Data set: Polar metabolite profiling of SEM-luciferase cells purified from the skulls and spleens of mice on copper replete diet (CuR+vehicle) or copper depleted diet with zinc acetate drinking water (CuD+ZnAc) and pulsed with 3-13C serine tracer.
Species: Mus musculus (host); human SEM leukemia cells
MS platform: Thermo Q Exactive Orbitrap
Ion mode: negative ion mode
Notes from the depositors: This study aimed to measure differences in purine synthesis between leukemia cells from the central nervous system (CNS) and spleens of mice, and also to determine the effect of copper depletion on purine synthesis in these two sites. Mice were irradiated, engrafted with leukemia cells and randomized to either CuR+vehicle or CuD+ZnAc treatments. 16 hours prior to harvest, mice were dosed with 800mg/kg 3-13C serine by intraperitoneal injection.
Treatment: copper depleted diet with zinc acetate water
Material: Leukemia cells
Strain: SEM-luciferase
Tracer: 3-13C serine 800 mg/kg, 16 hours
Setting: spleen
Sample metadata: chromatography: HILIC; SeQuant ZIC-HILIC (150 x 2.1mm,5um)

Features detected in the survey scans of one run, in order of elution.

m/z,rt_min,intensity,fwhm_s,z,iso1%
148.024,2.41,9.1e5,39,-,-
182.987,2.41,6.6e5,10,-,-
743.547,2.41,5.1e5,14,-,-
185.987,2.41,4.6e5,14,-,-
894.592,2.41,3.8e5,17,-,-
368.071,2.41,3.6e5,8,-,-
426.955,2.41,3.5e5,8,-,-
336.021,2.41,3.3e5,13,-,-
349.978,2.41,2.7e5,11,-,-
196.007,2.41,2.6e5,8,-,-
382.999,2.41,2.6e5,6,-,-
353.217,2.41,2.4e5,7,-,-
774.548,2.41,2.3e5,18,-,-
257.140,2.41,1.8e5,9,-,-
847.007,2.43,1.3e6,10,-,-
71.890,2.43,6.3e5,13,-,-
422.974,2.43,6.1e5,8,-,-
152.036,2.43,5.6e5,15,-,-
147.057,2.43,5.4e5,7,-,-
379.033,2.43,4.9e5,10,-,-
290.991,2.43,3.7e5,5,-,-
822.583,2.43,3.6e5,25,-,-
98.025,2.43,3.6e5,20,-,-
322.908,2.43,3.5e5,16,-,-
150.998,2.43,3.2e5,22,-,-
352.982,2.43,3.0e5,8,-,-
293.140,2.43,2.8e5,9,-,-
178.976,2.43,2.6e5,21,-,-
778.579,2.43,2.3e5,10,-,-
178.984,2.45,1.5e6,18,-,-
179.989,2.45,1.4e6,40,-,-
101.061,2.45,1.2e6,20,-,-
364.062,2.45,7.9e5,16,-,-
415.009,2.45,7.5e5,20,-,-
456.974,2.45,5.3e5,8,-,-
446.940,2.45,5.0e5,13,-,-
148.988,2.45,4.8e5,5,-,-
316.012,2.45,3.9e5,9,-,-
123.902,2.45,3.5e5,38,-,-
507.982,2.45,3.4e5,9,-,-
